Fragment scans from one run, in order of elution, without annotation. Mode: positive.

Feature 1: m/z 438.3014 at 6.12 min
  438.3042 / 100
  266.2836 / 52
  299.2578 / 20
  284.2867 / 19
  300.2797 / 13
  414.2129 / 12
  389.2417 / 12
  397.1967 / 12
  409.7352 / 12
  396.8342 / 11
  296.1787 / 11
  429.8461 / 11
  297.9685 / 10
  380.0177 / 10
  300.1691 / 10
  364.3750 / 10
  420.2793 / 10
  174.0517 / 9

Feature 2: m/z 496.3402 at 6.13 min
  496.3377 / 100
  184.0756 / 63
  104.1069 / 37
  313.2714 / 16
  415.2730 / 9
  125.0016 / 8
  451.2776 / 8
  199.0362 / 8
  308.2513 / 7
  433.2713 / 6
  437.1940 / 6
  235.0670 / 6
  478.3338 / 6
  355.3243 / 5
  379.2639 / 5
  105.0315 / 5
  400.2091 / 5
  314.2806 / 5

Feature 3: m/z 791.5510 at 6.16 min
  451.2740 / 100
  791.5468 / 41
  433.2645 / 36
  415.2519 / 20
  184.0734 / 14
  743.5209 / 11
  453.2795 / 10
  413.2342 / 9
  609.3795 / 8
  416.2632 / 7
  434.2666 / 7
  474.2871 / 6
  744.4985 / 6
  227.1833 / 6
  372.1180 / 6
  685.7168 / 6
  198.2490 / 5
  410.7508 / 5

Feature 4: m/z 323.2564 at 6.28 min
  323.2567 / 100
  283.2633 / 26
  264.2753 / 12
  279.1504 / 11
  171.0314 / 10
  262.8985 / 10
  254.1620 / 9
  294.1392 / 9
  320.1651 / 9
  222.1529 / 9
  284.2556 / 9
  163.9828 / 9
  277.1439 / 8
  321.2395 / 8
  321.3303 / 8
  177.1696 / 7
  261.2071 / 7
  152.1549 / 6

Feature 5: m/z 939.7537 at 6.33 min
  639.4871 / 100
  357.2325 / 45
  339.2219 / 40
  640.4905 / 39
  375.2426 / 17
  345.2388 / 12
  358.2354 / 10
  641.4932 / 9
  321.2112 / 9
  340.2249 / 9
  376.2456 / 4
  322.2148 / 2
  642.4930 / 2
  341.2269 / 2
  359.2393 / 1
  643.4814 / 1

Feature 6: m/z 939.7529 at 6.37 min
  639.4877 / 100
  339.2222 / 43
  640.4917 / 42
  357.2325 / 41
  375.2423 / 20
  321.2124 / 9
  340.2258 / 9
  641.4943 / 8
  358.2340 / 8
  345.2383 / 7
  376.2445 / 4
  642.4955 / 2
  322.2115 / 2
  640.4021 / 1
  341.2251 / 1
  643.4775 / 1
  339.1639 / 1

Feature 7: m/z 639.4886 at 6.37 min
  339.2218 / 100
  357.2305 / 81
  639.4879 / 76
  375.2420 / 34
  340.2243 / 22
  321.2118 / 19
  358.2382 / 15
  376.2455 / 6
  322.2155 / 4
  375.2036 / 3
  359.2400 / 3
  361.2234 / 3
  337.1096 / 3
  345.2456 / 3
  337.2437 / 2
  323.2541 / 2
  343.2110 / 2
  341.2289 / 2

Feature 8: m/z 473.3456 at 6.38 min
  473.3426 / 100
  300.2612 / 16
  299.2560 / 15
  130.0676 / 4
  339.2224 / 4
  375.2434 / 4
  279.2407 / 4
  358.2310 / 4
  423.1969 / 4
  175.1308 / 4
  177.9774 / 4
  345.2298 / 4
  321.2006 / 4
  85.1014 / 3
  165.0910 / 3
  189.0592 / 3
  217.0726 / 3
  399.2317 / 3

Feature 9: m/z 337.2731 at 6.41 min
  337.2701 / 100
  154.9398 / 10
  285.1927 / 10
  307.2104 / 10
  335.2778 / 10
  314.0516 / 9
  296.2076 / 8
  167.1508 / 8
  137.0084 / 8
  243.1065 / 7
  247.2054 / 7
  265.2506 / 7
  237.1196 / 7
  256.1118 / 7
  221.1250 / 6
  251.0939 / 6
  284.1587 / 6
  268.0729 / 6

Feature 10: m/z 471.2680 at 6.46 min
  299.2596 / 100
  468.3040 / 21
  300.2644 / 17
  454.3527 / 14
  310.1628 / 12
  395.3878 / 12
  413.2737 / 11
  469.3103 / 11
  252.9671 / 11
  98.9888 / 11
  124.1159 / 11
  255.0539 / 10
  407.2489 / 10
  95.0885 / 10
  175.1344 / 10
  108.0868 / 9
  453.2538 / 9
  123.0454 / 8

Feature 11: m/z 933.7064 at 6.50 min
  635.4556 / 100
  355.2159 / 50
  636.4590 / 41
  343.2225 / 34
  373.2265 / 33
  337.2057 / 12
  356.2211 / 10
  637.4595 / 10
  374.2289 / 6
  641.4682 / 3
  338.2083 / 3
  344.2274 / 3
  638.4601 / 2
  639.4458 / 2
  359.2082 / 2
  357.2201 / 2
  375.2266 / 1

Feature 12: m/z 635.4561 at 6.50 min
  355.2164 / 100
  635.4546 / 100
  373.2264 / 70
  356.2191 / 31
  337.1060 / 16
  374.2259 / 16
  337.2052 / 14
  321.2397 / 6
  357.2167 / 5
  343.2261 / 5
  375.2276 / 5
  322.2426 / 5
  338.2039 / 4
  197.0849 / 3
  338.1034 / 3
  336.2795 / 3
  633.4197 / 3
  377.2153 / 3

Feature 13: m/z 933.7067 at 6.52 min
  635.4555 / 100
  355.2158 / 46
  636.4589 / 41
  343.2227 / 34
  373.2270 / 33
  337.2063 / 11
  356.2210 / 10
  637.4584 / 9
  374.2299 / 8
  357.2188 / 3
  635.3699 / 3
  638.4679 / 2
  338.2127 / 2
  641.4786 / 2
  636.3882 / 2
  344.2246 / 1
  375.2359 / 1
  635.2751 / 1

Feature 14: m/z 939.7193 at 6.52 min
  343.2234 / 100
  641.4753 / 26
  344.2265 / 16
  642.4742 / 12
  355.2162 / 8
  637.4590 / 8
  636.4599 / 6
  635.4587 / 5
  373.2297 / 4
  356.2213 / 3
  357.2185 / 3
  345.2292 / 3
  639.4427 / 3
  643.4681 / 3
  337.2043 / 2
  640.4595 / 2
  374.2378 / 2
  639.4872 / 2

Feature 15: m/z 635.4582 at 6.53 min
  355.2158 / 100
  635.4531 / 75
  373.2263 / 72
  337.2069 / 29
  356.2259 / 21
  337.0994 / 19
  299.2615 / 16
  335.2548 / 15
  321.2398 / 15
  263.2399 / 13
  374.2295 / 12
  337.2665 / 11
  323.3049 / 10
  157.1025 / 9
  517.2360 / 9
  374.2008 / 9
  590.8403 / 9
  159.1201 / 8

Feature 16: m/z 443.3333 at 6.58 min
  443.3340 / 100
  165.0906 / 24
  441.3053 / 12
  420.7501 / 9
  387.0208 / 9
  151.1164 / 8
  107.0915 / 8
  155.0115 / 8
  307.1143 / 8
  424.3645 / 8
  86.0915 / 8
  337.2086 / 8
  127.1073 / 7
  211.0016 / 7
  251.1442 / 7
  355.0885 / 7
  177.0079 / 7
  135.0865 / 7

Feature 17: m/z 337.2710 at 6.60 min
  337.2725 / 100
  320.2778 / 6
  335.2598 / 6
  228.9843 / 5
  172.9536 / 4
  228.0061 / 4
  98.0091 / 3
  196.1356 / 3
  313.2226 / 3
  118.0273 / 3
  254.1138 / 3
  203.1051 / 3
  195.0402 / 3
  225.0558 / 3
  238.9254 / 3
  149.1304 / 2
  124.9871 / 2
  197.0096 / 2

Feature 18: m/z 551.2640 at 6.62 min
  551.2682 / 100
  523.2753 / 16
  524.2694 / 10
  436.2195 / 8
  407.2217 / 7
  507.2279 / 7
  537.2477 / 6
  508.2460 / 5
  420.2041 / 5
  400.2065 / 5
  406.2055 / 5
  436.1729 / 5
  526.3604 / 5
  196.1066 / 4
  208.0040 / 4
  548.3729 / 4
  142.0302 / 4
  477.2129 / 4

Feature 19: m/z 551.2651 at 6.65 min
  551.2635 / 100
  523.2579 / 14
  435.2207 / 10
  436.2220 / 10
  548.2898 / 9
  495.2707 / 9
  337.2063 / 7
  432.2004 / 7
  525.2682 / 6
  421.2378 / 6
  480.2446 / 6
  271.1231 / 5
  496.2696 / 5
  489.2665 / 5
  81.0713 / 5
  364.2747 / 5
  429.1781 / 5
  433.1044 / 5

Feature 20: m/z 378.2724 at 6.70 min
  378.2695 / 100
  287.2438 / 39
  213.0946 / 29
  214.1235 / 29
  326.3217 / 22
  335.1648 / 22
  314.0931 / 21
  339.1461 / 20
  336.2350 / 17
  355.2343 / 17
  313.2063 / 16
  338.2161 / 16
  344.2174 / 16
  155.0825 / 15
  199.1671 / 12
  376.3220 / 12

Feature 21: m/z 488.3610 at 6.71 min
  488.3635 / 100
  313.2724 / 35
  314.2776 / 16
  299.2595 / 10
  451.1949 / 10
  486.3093 / 8
  469.2442 / 7
  304.6960 / 6
  202.0819 / 6
  314.7072 / 6
  332.1643 / 6
  388.9248 / 6
  485.3054 / 6
  207.0399 / 5
  405.7084 / 5
  195.0007 / 5
  328.1077 / 5
  355.2221 / 5

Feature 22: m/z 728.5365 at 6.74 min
  377.2672 / 100
  374.2595 / 44
  374.7614 / 22
  551.3997 / 20
  378.2701 / 15
  551.8999 / 14
  337.2061 / 10
  375.2625 / 7
  552.3993 / 4
  319.1953 / 3
  197.1202 / 2
  552.9011 / 2
  338.2083 / 2
  206.1260 / 2
  243.1446 / 2
  131.0022 / 2
  355.2169 / 2
  149.0130 / 1

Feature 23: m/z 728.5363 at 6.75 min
  377.2669 / 100
  374.2592 / 47
  374.7610 / 23
  551.3981 / 20
  551.8998 / 16
  378.2699 / 15
  337.2057 / 11
  375.2634 / 7
  552.3998 / 6
  197.1209 / 3
  319.1944 / 3
  243.1438 / 2
  206.1248 / 2
  338.2085 / 2
  552.9011 / 2
  149.0140 / 2
  131.0037 / 2
  355.2158 / 1

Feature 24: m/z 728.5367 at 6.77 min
  377.2679 / 100
  374.2596 / 45
  374.7604 / 22
  551.3983 / 19
  378.2714 / 15
  551.9015 / 13
  337.2070 / 12
  375.2621 / 6
  552.4005 / 5
  197.1218 / 2
  338.2105 / 2
  206.1250 / 2
  319.1974 / 2
  131.0028 / 2
  243.1433 / 2
  355.2162 / 2
  149.0135 / 2
  376.2530 / 2

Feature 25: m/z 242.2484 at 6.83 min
  85.1005 / 100
  153.0063 / 93
  121.0988 / 83
  83.0848 / 71
  163.0069 / 59
  203.0247 / 56
  238.1044 / 46
  220.0159 / 44
  176.9790 / 39

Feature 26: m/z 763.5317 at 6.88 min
  393.2578 / 100
  184.0730 / 33
  394.2623 / 21
  761.5923 / 10
  761.6494 / 8
  394.1928 / 8
  760.5815 / 8
  274.9543 / 7
  256.0874 / 7
  487.3967 / 7
  170.1259 / 7
  282.0476 / 7
  395.2232 / 7
  395.2807 / 7
  124.9941 / 6
  154.0909 / 6
  687.9327 / 6
  469.1802 / 6

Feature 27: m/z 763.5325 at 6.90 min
  393.2635 / 100
  184.0753 / 31
  394.2638 / 23
  760.5865 / 9
  395.2712 / 7
  86.0989 / 4
  393.1234 / 3
  467.1189 / 3
  227.1262 / 3
  761.0512 / 3
  761.5056 / 3
  162.0176 / 3
  213.0235 / 2
  557.3558 / 2
  728.5152 / 2
  125.0017 / 2
  659.3078 / 2
  340.2733 / 2

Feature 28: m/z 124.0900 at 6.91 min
  124.0869 / 100
  116.9708 / 12
  115.9492 / 7
  78.0334 / 5
  84.9585 / 5

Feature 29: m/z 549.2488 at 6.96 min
  549.2469 / 100
  522.2553 / 20
  521.2536 / 19
  421.2554 / 15
  259.1245 / 12
  302.7212 / 12
  158.1249 / 12
  257.1451 / 12
  133.9554 / 11
  461.2778 / 11
  420.2426 / 10
  220.9439 / 10
  443.2545 / 10
  540.7949 / 10
  546.4787 / 10
  415.3153 / 9
  228.0623 / 9
  111.0480 / 9

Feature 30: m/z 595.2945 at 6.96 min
  595.2900 / 100
  467.7313 / 12
  337.2770 / 11
  580.2882 / 8
  592.3837 / 8
  180.9585 / 8
  251.0184 / 8
  402.1081 / 8
  297.0345 / 7
  477.2248 / 7
  567.9635 / 7
  509.1316 / 7
  470.2525 / 7
  535.2859 / 7
  286.1138 / 6
  430.7960 / 6
  502.7323 / 6
  252.8976 / 6

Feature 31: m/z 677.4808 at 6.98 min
  677.4798 / 100
  538.5157 / 26
  536.5379 / 10
  537.5459 / 10
  539.5353 / 7
  376.2585 / 7
  518.0369 / 6
  270.2908 / 5
  123.0590 / 5
  538.4711 / 5
  674.4813 / 5
  317.0621 / 5
  326.3034 / 4
  337.1037 / 4
  526.6888 / 4
  675.4918 / 4
  205.1359 / 4
  404.9277 / 4

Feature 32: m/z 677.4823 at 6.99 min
  677.4809 / 100
  538.5149 / 29
  184.0747 / 9
  539.5430 / 7
  326.3112 / 7
  284.0163 / 7
  538.4603 / 6
  121.9712 / 5
  539.4891 / 4
  306.2853 / 4
  317.2030 / 4
  358.3037 / 4
  429.3236 / 4
  142.9845 / 4
  135.0425 / 4
  590.3087 / 4
  536.5305 / 4
  536.5673 / 4

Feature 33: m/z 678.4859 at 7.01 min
  538.5203 / 100
  678.4884 / 31
  536.5422 / 15
  539.5304 / 14
  266.2847 / 11
  124.1216 / 11
  536.4753 / 10
  675.4004 / 10
  540.5160 / 8
  668.4243 / 8
  128.1049 / 7
  325.9012 / 7
  461.2209 / 7
  270.2492 / 7
  330.2103 / 7
  674.4420 / 7
  98.9890 / 7
  260.8569 / 7

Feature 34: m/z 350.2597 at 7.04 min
  350.2578 / 100
  331.2155 / 26
  264.2681 / 12
  313.2013 / 10
  257.2253 / 9
  149.0129 / 9
  223.0609 / 9
  331.6603 / 7
  113.0242 / 7
  311.8643 / 7
  327.1615 / 7
  209.1065 / 6
  314.2640 / 6
  225.0448 / 6
  330.2480 / 6
  179.0725 / 6
  315.2098 / 6
  306.0078 / 5

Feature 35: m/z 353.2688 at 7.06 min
  353.2653 / 100
  331.3015 / 21
  184.0761 / 9
  351.2806 / 5
  264.2664 / 4
  343.2818 / 4
  282.2050 / 3
  318.2026 / 3
  99.0515 / 3
  291.2355 / 3
  334.1352 / 3
  335.2382 / 3
  265.2871 / 3
  88.9477 / 3
  94.9807 / 3
  97.1055 / 3
  349.1430 / 3
  86.0961 / 2

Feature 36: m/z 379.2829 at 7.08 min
  379.2827 / 100
  377.2752 / 11
  376.7726 / 5
  149.0135 / 3
  335.1728 / 2
  356.2549 / 2
  375.3549 / 2
  112.0285 / 2
  370.8751 / 2
  376.2826 / 2
  119.0693 / 2
  358.8857 / 2
  109.1041 / 2
  191.0041 / 2
  229.7900 / 2
  354.1351 / 2
  358.2310 / 2
  377.3180 / 2

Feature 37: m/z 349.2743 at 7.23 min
  349.2723 / 100
  179.1424 / 14
  167.1442 / 12
  183.0674 / 11
  207.1040 / 10
  244.1237 / 9
  264.2698 / 9
  193.1182 / 9
  343.2486 / 9
  347.2497 / 8
  280.2320 / 8
  292.2609 / 7
  197.1530 / 6
  293.8823 / 6
  300.1470 / 6
  125.0000 / 6
  174.9874 / 6
  263.0694 / 6

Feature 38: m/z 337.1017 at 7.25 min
  292.2602 / 100
  185.0153 / 47
  201.0083 / 34
  335.2215 / 32
  215.0107 / 25
  277.2566 / 24
  157.0168 / 23
  237.0275 / 23
  322.3109 / 22
  207.1415 / 21
  234.9606 / 19
  293.2782 / 17
  333.1732 / 17
  125.0891 / 16
  183.0493 / 16
  179.1025 / 14
  251.0584 / 14

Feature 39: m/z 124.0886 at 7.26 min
  124.0868 / 100
  115.9657 / 11
  100.9603 / 9
  83.0613 / 6
  98.0809 / 6
  119.9805 / 4
  116.9661 / 4

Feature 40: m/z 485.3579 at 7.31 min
  313.2755 / 100
  485.3559 / 73
  314.2791 / 21
  482.2873 / 9
  356.3936 / 7
  127.0886 / 6
  381.2350 / 6
  483.3087 / 6
  95.0525 / 6
  247.0599 / 5
  393.2537 / 5
  140.0201 / 5
  158.9644 / 5
  189.1615 / 5
  266.0082 / 5
  367.2377 / 5
  443.9562 / 5
  466.3279 / 5

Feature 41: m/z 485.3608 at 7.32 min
  485.3601 / 100
  313.2740 / 35
  155.0129 / 6
  342.2955 / 6
  314.2764 / 5
  98.9829 / 5
  272.1857 / 4
  198.0580 / 4
  483.3981 / 4
  229.1468 / 3
  352.0349 / 3
  250.0159 / 3
  324.2760 / 3
  156.1382 / 3
  465.3246 / 3
  154.9460 / 3
  293.2096 / 3
  351.3406 / 3

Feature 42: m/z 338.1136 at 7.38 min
  321.2059 / 100
  166.8636 / 75
  273.8830 / 72
  162.1040 / 66
  269.1969 / 59
  182.1301 / 56
  233.1916 / 56
  279.0793 / 53
  336.2327 / 50

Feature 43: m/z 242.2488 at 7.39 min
  242.2515 / 100
  125.0981 / 9
  137.0965 / 8
  95.0818 / 8
  205.1049 / 7
  223.2115 / 7
  125.0398 / 6
  80.9473 / 6

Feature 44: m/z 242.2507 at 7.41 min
  242.2470 / 100
  84.0842 / 10
  83.0818 / 7
  85.1034 / 5
  238.9065 / 5
  213.8548 / 5
  160.8862 / 5
  214.0172 / 5
  95.0849 / 4
  137.1337 / 4
  178.9736 / 4
  117.0247 / 4
  230.1079 / 4
  166.9526 / 3

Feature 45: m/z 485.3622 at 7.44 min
  485.3596 / 100
  313.2731 / 25
  314.2768 / 9
  313.2413 / 5
  471.3532 / 4
  444.9883 / 4
  299.2593 / 4
  257.2482 / 3
  341.3144 / 3
  203.1263 / 3
  437.2523 / 3
  483.3466 / 3
  395.2809 / 3
  441.3202 / 3
  369.2231 / 3
  173.0213 / 3
  314.9685 / 3
  467.2751 / 3

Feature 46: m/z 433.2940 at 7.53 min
  433.2895 / 100
  194.1227 / 10
  385.2098 / 10
  430.2950 / 7
  175.1008 / 7
  211.0947 / 6
  233.0696 / 6
  255.0652 / 6
  347.1566 / 6
  154.0710 / 6
  386.0329 / 6
  414.2408 / 6
  167.0869 / 5
  301.2122 / 5
  399.2835 / 5
  372.2121 / 5

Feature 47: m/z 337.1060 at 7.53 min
  337.1067 / 100
  195.1073 / 6
  161.1245 / 4
  315.2072 / 3
  243.1138 / 3
  334.6524 / 3
  311.9107 / 3
  208.0082 / 3
  297.0552 / 3
  317.0711 / 3
  141.0147 / 2

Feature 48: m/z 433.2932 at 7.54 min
  433.2923 / 100
  120.0835 / 21
  166.0845 / 19
  167.0872 / 19
  226.9627 / 11
  399.3040 / 9
  424.2917 / 9
  431.2497 / 8
  375.2022 / 8
  104.0451 / 7
  320.8549 / 7
  132.0903 / 7
  372.2154 / 7
  390.6974 / 7
  151.1507 / 6
  237.2149 / 6
  277.1878 / 6
  265.2711 / 6

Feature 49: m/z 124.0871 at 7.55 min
  124.0887 / 100
  83.0252 / 5

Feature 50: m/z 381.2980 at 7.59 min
  381.3001 / 100
  379.2831 / 97
  357.1934 / 75
  189.0057 / 55
  339.1823 / 40
  338.3467 / 24
  174.9909 / 23
  199.0240 / 22
  359.1894 / 21
  187.0069 / 19
  191.0002 / 17
  360.1933 / 16
  358.1978 / 15
  176.9870 / 14
  341.1813 / 14
  185.0139 / 14
  203.0198 / 14
  95.0852 / 13

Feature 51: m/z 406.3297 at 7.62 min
  406.3291 / 100
  339.2224 / 13
  357.2270 / 7
  135.0333 / 7
  306.2737 / 6
  360.3161 / 6
  139.1497 / 6
  184.0779 / 5
  340.2307 / 5
  144.0896 / 5
  214.1723 / 5
  361.3662 / 5
  399.3448 / 5
  359.1159 / 4
  327.2701 / 4
  361.2765 / 4
  363.2461 / 4
  172.9472 / 4

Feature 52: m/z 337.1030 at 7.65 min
  337.1079 / 100
  135.1165 / 10
  335.1819 / 8
  90.9807 / 8
  177.0951 / 8
  125.1340 / 6
  221.0823 / 5
  283.1277 / 5
  335.2149 / 5
  268.1617 / 5
  139.1098 / 4
  182.0150 / 4
  199.0260 / 4
  225.1799 / 4
  298.9592 / 4
  87.0429 / 4
  189.0061 / 4
  82.9453 / 4

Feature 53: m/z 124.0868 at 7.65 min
  124.0879 / 100
  83.0598 / 7

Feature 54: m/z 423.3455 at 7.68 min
  423.3491 / 100
  421.3008 / 19
  352.4027 / 14
  421.2429 / 13
  109.0673 / 12
  400.0016 / 11
  218.0335 / 10
  404.9648 / 9
  383.0020 / 8
  151.0767 / 8
  213.1695 / 8
  242.8485 / 8
  219.1400 / 7
  259.1991 / 7
  301.0564 / 7
  339.1795 / 7
  400.7922 / 7
  155.0185 / 7

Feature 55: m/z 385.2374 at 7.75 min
  385.2363 / 100
  383.3030 / 16
  84.0935 / 12
  123.1191 / 12
  294.2921 / 11
  83.0869 / 9
  97.0655 / 8
  326.2145 / 8
  383.3504 / 8
  184.8896 / 8
  285.0538 / 8
  351.8010 / 8
  191.1406 / 7
  237.1830 / 7
  324.3409 / 7
  351.8437 / 7
  263.1584 / 7
  293.2863 / 7

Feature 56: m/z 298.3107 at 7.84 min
  298.3145 / 100
  242.1198 / 10
  83.0868 / 7
  235.9015 / 7
  121.1008 / 6
  168.0784 / 6
  184.8926 / 6
  95.0863 / 5
  125.0924 / 5
  251.2313 / 5
  258.2779 / 5
  133.1028 / 5
  197.0435 / 5
  201.0388 / 5
  259.0872 / 5
  122.0623 / 5
  162.9075 / 5
  256.2488 / 5

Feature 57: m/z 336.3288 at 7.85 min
  336.3314 / 100
  91.0526 / 89
  334.7351 / 84
  137.1330 / 81
  162.9161 / 70
  320.3060 / 65
  123.1152 / 62
  133.0022 / 62
  260.1173 / 62
  290.8942 / 62
  294.2787 / 62
  80.9416 / 57
  311.8371 / 57
  95.0860 / 54
  217.1934 / 51
  258.8804 / 51
  319.3073 / 51
  243.8425 / 43

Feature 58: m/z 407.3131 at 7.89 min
  407.3149 / 100
  226.9452 / 12
  184.0762 / 11
  242.8449 / 10
  303.2082 / 9
  95.0870 / 8
  405.3509 / 8
  139.1446 / 7
  265.2748 / 7
  109.1072 / 7
  280.1516 / 7
  300.8024 / 7
  360.3116 / 6
  247.0837 / 6
  399.8505 / 6
  154.9981 / 5
  168.9915 / 5
  175.1377 / 5

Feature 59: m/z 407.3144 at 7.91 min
  407.3121 / 100
  184.0746 / 12
  264.2762 / 7
  191.2028 / 5
  125.0026 / 4
  119.0879 / 3
  233.2457 / 3
  388.1581 / 3
  130.0948 / 3
  300.2603 / 3
  385.7563 / 3
  80.9471 / 3
  97.1026 / 3
  306.2573 / 3
  153.1350 / 3
  176.1512 / 3
  387.1808 / 3
  242.9847 / 3

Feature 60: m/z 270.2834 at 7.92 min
  270.2802 / 100
  108.0811 / 8
  99.0991 / 6
  97.1017 / 6
  98.0866 / 5
  199.1712 / 5
  253.2770 / 5
  109.0634 / 4
  189.0914 / 4

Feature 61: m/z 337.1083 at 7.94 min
  337.1069 / 100
  316.2033 / 6
  335.3482 / 6
  168.8712 / 6
  276.1046 / 6
  296.1389 / 5
  335.2137 / 5
  200.0178 / 5
  303.3065 / 5
  248.9922 / 4
  335.1603 / 4
  248.0981 / 4
  294.1313 / 4
  327.9314 / 4
  335.3137 / 4

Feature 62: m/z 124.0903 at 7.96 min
  124.0880 / 100
  115.9640 / 7
  106.0771 / 4
  105.0364 / 3

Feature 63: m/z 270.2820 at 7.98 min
  270.2796 / 100
  83.0854 / 11
  196.8602 / 9
  167.1414 / 8
  88.0765 / 7
  211.0428 / 7
  229.1197 / 6
  248.0829 / 6
  237.0415 / 6
  228.8959 / 5
  228.2333 / 5
  85.1018 / 5
  123.1114 / 5
  173.0380 / 5

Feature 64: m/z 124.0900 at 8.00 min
  124.0882 / 100
  116.9750 / 7
  83.0754 / 5

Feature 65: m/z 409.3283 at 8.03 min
  409.3330 / 100
  407.3601 / 16
  341.2639 / 15
  359.2494 / 13
  323.8058 / 12
  169.1031 / 8
  184.0738 / 8
  207.0466 / 8
  407.2294 / 8
  224.0934 / 7
  305.1975 / 7
  407.3270 / 7
  371.2022 / 6
  349.1454 / 6
  364.1968 / 6
  256.9927 / 5

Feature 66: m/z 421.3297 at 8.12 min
  421.3295 / 100
  201.1654 / 12
  121.1029 / 9
  304.1201 / 9
  135.1172 / 9
  321.1520 / 9
  356.2520 / 9
  221.0579 / 8
  226.9529 / 8
  165.1695 / 8
  285.1432 / 8
  245.8462 / 7
  419.0945 / 7
  189.0866 / 6
  244.8468 / 6
  364.2701 / 6
  419.2801 / 6
  239.0846 / 6

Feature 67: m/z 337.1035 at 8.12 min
  337.1025 / 100
  298.3088 / 82
  80.9480 / 8
  308.9083 / 7
  129.0893 / 6
  320.2965 / 5
  129.0690 / 4
  173.1164 / 4
  299.3166 / 4
  100.0765 / 4
  224.8805 / 3
  300.1230 / 3

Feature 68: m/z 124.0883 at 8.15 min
  124.0880 / 100
  96.8815 / 4
  116.9776 / 4
  83.0590 / 4

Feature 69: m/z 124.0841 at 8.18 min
  107.0585 / 100
  116.9726 / 97
  84.0450 / 87
  102.9562 / 87

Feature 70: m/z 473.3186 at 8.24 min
  473.3148 / 100
  361.1925 / 95
  417.2556 / 66
  249.0689 / 57
  305.1304 / 53
  362.1979 / 27
  306.1320 / 23
  418.2597 / 20
  250.0722 / 11
  471.3342 / 11
  162.9069 / 9
  249.0412 / 6
  419.2287 / 6
  132.0948 / 6
  417.1976 / 5
  361.2771 / 5
  423.9767 / 4
  361.1357 / 4

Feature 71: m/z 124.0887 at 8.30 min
  124.0877 / 100
  83.0592 / 3

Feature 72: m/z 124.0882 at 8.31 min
  124.0875 / 100
  102.9436 / 4
  83.0557 / 3
  116.9728 / 3
  115.9688 / 3

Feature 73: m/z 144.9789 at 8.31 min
  121.9654 / 100
  144.9785 / 17
  131.9636 / 15
  120.9838 / 4

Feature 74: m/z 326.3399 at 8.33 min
  326.3406 / 100
  284.2919 / 16
  85.1033 / 9
  163.0721 / 8
  285.2988 / 7
  124.0846 / 6
  90.9788 / 6
  324.2571 / 5
  135.0030 / 4
  178.1185 / 4
  238.8730 / 4
  304.1089 / 4
  184.8739 / 4
  263.8935 / 3
  307.9982 / 3
  245.8800 / 3

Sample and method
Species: Homo sapiens
MS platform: impact
Study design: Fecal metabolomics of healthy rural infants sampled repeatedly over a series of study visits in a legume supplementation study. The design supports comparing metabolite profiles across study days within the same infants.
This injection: material: feces; time: day 12; clinical group: healthy; method: C18 reverse phase, ESI positive, Maxis Impact HD; extract: ethanol-water (9:1)
Project: Malawi Legume Study
Repository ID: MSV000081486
